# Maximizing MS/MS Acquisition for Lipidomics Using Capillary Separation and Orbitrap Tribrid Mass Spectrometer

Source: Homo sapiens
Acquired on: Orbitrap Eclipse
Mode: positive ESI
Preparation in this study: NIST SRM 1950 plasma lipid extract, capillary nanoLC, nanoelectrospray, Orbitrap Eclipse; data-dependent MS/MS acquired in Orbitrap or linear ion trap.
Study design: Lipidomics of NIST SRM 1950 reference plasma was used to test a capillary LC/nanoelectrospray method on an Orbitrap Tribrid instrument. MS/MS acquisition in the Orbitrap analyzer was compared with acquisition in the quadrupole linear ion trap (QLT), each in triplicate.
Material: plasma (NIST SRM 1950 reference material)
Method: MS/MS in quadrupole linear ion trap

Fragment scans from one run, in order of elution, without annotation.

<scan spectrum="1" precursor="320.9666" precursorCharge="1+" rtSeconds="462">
<mz>80.873 82.994 98.997 102.099 122.998 135.030 140.878 142.976 144.944 184.899 202.100 202.947 204.986 234.840 252.928 261.020 262.898 303.166</mz>
<intensity>79 48 39 10 18 86 17 24 15 35 12 100 13 10 26 14 27 12</intensity>
</scan>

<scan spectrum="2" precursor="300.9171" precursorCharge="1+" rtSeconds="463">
<mz>80.967 86.056 87.117 102.105 105.083 114.891 123.112 124.109 143.152 158.967 174.998 202.077 216.057 217.031 222.922 242.000 242.787 243.141</mz>
<intensity>44 100 45 48 90 26 67 44 34 24 31 46 56 30 31 43 27 26</intensity>
</scan>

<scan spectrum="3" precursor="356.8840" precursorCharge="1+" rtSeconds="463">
<mz>80.966 82.934 90.982 102.009 105.021 123.088 143.052 158.908 184.053 202.113 216.122 220.954 230.904 240.972 250.199 286.919 288.962 298.834</mz>
<intensity>55 14 92 11 34 39 55 29 16 44 62 100 23 26 29 14 31 31</intensity>
</scan>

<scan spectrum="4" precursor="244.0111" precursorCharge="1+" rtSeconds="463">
<mz>54.921 56.987 73.018 83.112 84.935 86.932 102.064 103.003 104.072 123.110 124.038 144.112 159.976 164.035 169.994 202.076 215.933 225.960</mz>
<intensity>68 20 19 74 81 39 71 34 39 32 16 100 31 42 21 18 14 35</intensity>
</scan>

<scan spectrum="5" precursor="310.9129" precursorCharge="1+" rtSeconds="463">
<mz>64.953 73.030 80.988 82.994 91.018 106.985 123.089 134.941 175.084 185.061 221.107 225.019 227.000 231.070 239.010 242.916 251.024 253.002</mz>
<intensity>8 19 14 4 20 6 5 30 30 4 78 35 9 16 100 20 5 11</intensity>
</scan>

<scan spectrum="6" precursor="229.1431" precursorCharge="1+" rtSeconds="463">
<mz>55.007 56.985 66.970 69.072 80.980 82.995 84.959 88.002 91.021 92.970 108.127 114.116 115.024 123.156 142.034 151.004 160.986 200.947</mz>
<intensity>58 35 28 100 60 45 28 64 71 49 47 61 42 31 38 50 35 30</intensity>
</scan>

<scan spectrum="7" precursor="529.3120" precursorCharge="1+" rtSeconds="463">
<mz>81.003 102.020 184.159 223.007 228.133 246.109 285.181 324.964 329.042 343.049 389.199 393.136 412.931 429.260 469.131 471.134 482.291 511.234</mz>
<intensity>18 100 43 11 13 13 10 11 13 12 15 16 13 39 13 13 11 25</intensity>
</scan>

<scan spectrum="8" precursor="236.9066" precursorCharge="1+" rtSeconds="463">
<mz>56.897 59.003 81.064 85.055 88.999 90.966 95.022 97.026 136.960 140.987 142.094 159.016 173.143 177.079 179.146 190.884 219.012 220.053</mz>
<intensity>28 36 31 24 33 72 37 24 46 33 25 26 37 57 60 31 69 100</intensity>
</scan>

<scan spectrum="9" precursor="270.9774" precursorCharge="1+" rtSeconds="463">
<mz>80.962 82.968 90.892 102.126 105.007 109.024 117.023 123.117 135.044 142.062 145.023 158.125 201.988 203.060 212.943 220.755 229.009 242.873</mz>
<intensity>11 10 4 4 35 3 8 7 100 5 7 4 3 7 3 5 3 9</intensity>
</scan>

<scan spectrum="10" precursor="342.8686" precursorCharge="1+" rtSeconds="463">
<mz>80.885 84.115 90.991 102.022 105.048 123.157 143.106 144.990 148.887 158.979 202.094 216.109 216.968 220.097 242.972 256.927 274.786 285.091</mz>
<intensity>100 4 38 9 5 18 13 9 6 12 19 8 14 5 4 6 4 5</intensity>
</scan>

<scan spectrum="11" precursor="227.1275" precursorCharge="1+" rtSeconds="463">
<mz>54.966 73.043 83.060 90.988</mz>
<intensity>19 4 9 100</intensity>
</scan>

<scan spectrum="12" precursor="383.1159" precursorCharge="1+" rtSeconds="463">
<mz>81.000 82.999 120.990 135.006 188.996 203.030 206.808 209.058 216.045 242.026 246.961 264.970 266.835 268.922 314.991 325.054 342.920 383.118</mz>
<intensity>11 5 4 15 7 100 4 5 5 9 8 4 9 4 7 5 5 30</intensity>
</scan>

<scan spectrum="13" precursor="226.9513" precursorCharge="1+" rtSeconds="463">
<mz>54.896 55.940 57.009 68.988 72.965 80.941 83.077 85.019 86.971 90.969 92.082 95.072 99.046 110.104 145.030 171.016 200.025 210.031</mz>
<intensity>81 34 18 11 20 13 43 15 23 100 56 22 21 11 25 12 19 23</intensity>
</scan>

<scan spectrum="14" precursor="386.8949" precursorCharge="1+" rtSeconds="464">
<mz>80.966 90.978 135.006 143.060 191.035 193.080 220.913 223.042 225.076 227.016 240.947 250.888 255.076 270.937 282.860 300.960 328.982 344.947</mz>
<intensity>57 14 100 17 16 13 13 14 13 25 15 14 13 33 17 13 24 13</intensity>
</scan>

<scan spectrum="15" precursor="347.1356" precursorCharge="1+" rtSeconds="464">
<mz>80.964 82.940 90.954 102.135 103.092 105.057 123.074 124.102 142.885 210.958 220.923 224.004 230.978 246.028 247.144 278.848 287.075 289.002</mz>
<intensity>100 33 51 67 24 13 15 15 24 15 25 28 19 20 42 23 16 24</intensity>
</scan>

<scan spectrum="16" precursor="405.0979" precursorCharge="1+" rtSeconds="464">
<mz>64.898 80.911 82.908 90.914 104.962 134.929 142.920 164.963 200.985 208.989 219.027 220.981 224.941 230.991 278.921 288.905 336.820 346.893</mz>
<intensity>20 100 35 46 54 36 29 27 29 26 23 27 27 33 31 25 23 18</intensity>
</scan>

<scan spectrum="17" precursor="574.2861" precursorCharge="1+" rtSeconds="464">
<mz>81.021 102.057 123.111 159.013 175.996 216.120 274.841 279.957 302.063 320.116 360.232 442.148 454.443 475.077 478.163 516.183 527.169 565.418</mz>
<intensity>12 5 29 34 13 100 4 4 4 8 67 4 5 5 4 7 4 6</intensity>
</scan>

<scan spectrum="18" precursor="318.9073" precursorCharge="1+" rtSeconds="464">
<mz>64.904 80.943 82.891 90.948 98.981 121.028 135.007 138.878 142.872 144.879 191.036 198.962 201.030 203.023 224.972 250.949 258.972 260.967</mz>
<intensity>9 85 24 10 17 36 91 16 12 11 17 8 6 100 22 8 9 10</intensity>
</scan>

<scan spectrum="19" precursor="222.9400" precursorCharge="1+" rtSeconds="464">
<mz>73.047 74.030 74.933 80.953 91.108 91.935 93.081 95.023 96.937 105.033 107.117 123.096 135.114 148.983 163.074 177.039 205.035 209.020</mz>
<intensity>37 7 19 4 39 7 16 4 4 6 4 4 5 100 8 6 28 13</intensity>
</scan>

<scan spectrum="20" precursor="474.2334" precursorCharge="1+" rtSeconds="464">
<mz>81.009 84.016 95.061 98.969 102.106 123.080 134.011 159.021 176.167 202.965 216.110 220.003 226.068 241.996 260.086 285.996 333.182 406.079</mz>
<intensity>9 4 3 3 4 32 6 14 9 6 100 6 3 3 71 5 5 4</intensity>
</scan>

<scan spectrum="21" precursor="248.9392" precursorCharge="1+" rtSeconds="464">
<mz>56.942 58.935 64.907 80.985 109.068 118.108 118.974 123.066 133.026 143.087 161.003 173.080 189.095 191.060 193.086 207.045 221.052 230.962</mz>
<intensity>21 14 23 30 22 39 27 13 17 14 62 16 27 100 51 14 45 25</intensity>
</scan>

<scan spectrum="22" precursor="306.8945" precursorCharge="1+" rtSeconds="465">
<mz>64.924 80.922 82.995 90.898 121.063 123.023 135.001 164.040 168.928 171.027 186.930 188.940 191.092 213.062 247.091 249.073 264.794 288.956</mz>
<intensity>20 47 20 98 37 13 19 14 16 65 16 17 85 17 17 100 16 13</intensity>
</scan>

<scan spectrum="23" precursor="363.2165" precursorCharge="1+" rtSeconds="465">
<mz>57.024 90.962 121.052 148.963 158.877 226.924 269.215 327.253</mz>
<intensity>4 100 6 6 60 10 3 3</intensity>
</scan>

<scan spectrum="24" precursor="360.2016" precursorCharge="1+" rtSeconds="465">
<mz>72.930 80.972 84.021 88.014 99.085 102.134 114.979 123.066 142.146 146.034 159.032 159.974 163.079 164.018 176.057 216.104 220.082 260.146</mz>
<intensity>9 11 12 6 15 100 5 35 6 5 42 5 8 7 30 44 7 24</intensity>
</scan>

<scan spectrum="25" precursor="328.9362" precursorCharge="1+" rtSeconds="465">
<mz>80.937 82.943 99.010 104.978 123.105 134.975 143.022 144.912 162.882 197.073 202.106 203.024 220.917 221.948 240.081 242.952 255.080 270.992</mz>
<intensity>49 19 51 8 19 100 12 13 15 9 10 76 9 7 8 12 11 41</intensity>
</scan>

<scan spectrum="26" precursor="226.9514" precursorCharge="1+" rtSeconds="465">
<mz>54.970 56.922 69.048 80.995 83.062 88.016 90.975 95.019 100.059 108.020 109.129 114.037 141.956 151.047 161.017 168.904 183.170 201.059</mz>
<intensity>13 10 24 14 12 12 19 7 100 7 11 11 8 12 9 7 7 7</intensity>
</scan>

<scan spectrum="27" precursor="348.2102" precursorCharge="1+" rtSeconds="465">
<mz>80.999 83.003 90.968 104.957 145.007 147.088 148.831 175.102 184.111 185.092 191.127 212.942 222.993 230.876 270.915 288.962 291.084 330.754</mz>
<intensity>14 17 9 9 25 26 7 13 89 100 7 11 7 22 14 7 10 7</intensity>
</scan>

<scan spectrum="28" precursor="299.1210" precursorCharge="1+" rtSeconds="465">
<mz>56.916 64.957 69.039 80.978 82.998 90.927 104.977 117.011 123.012 135.007 163.000 165.054 222.883 230.777 240.769 241.139 281.087 282.973</mz>
<intensity>7 8 7 35 10 12 46 7 9 8 28 20 7 7 13 10 100 14</intensity>
</scan>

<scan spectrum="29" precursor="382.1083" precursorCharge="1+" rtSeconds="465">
<mz>80.938 82.966 90.968 120.011 123.085 150.000 163.970 184.108 205.968 210.079 223.952 241.018 246.029 256.064 259.221 314.207 323.778 324.189</mz>
<intensity>20 9 9 22 17 7 47 6 9 8 6 100 18 7 10 6 9 7</intensity>
</scan>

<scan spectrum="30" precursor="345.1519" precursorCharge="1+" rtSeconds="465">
<mz>80.997 82.920 90.993 102.077 123.072 137.035 140.868 158.894 188.977 197.116 203.017 204.089 209.009 217.130 218.932 222.028 224.892 287.065</mz>
<intensity>61 54 47 27 12 7 11 9 13 8 8 42 11 12 12 100 8 20</intensity>
</scan>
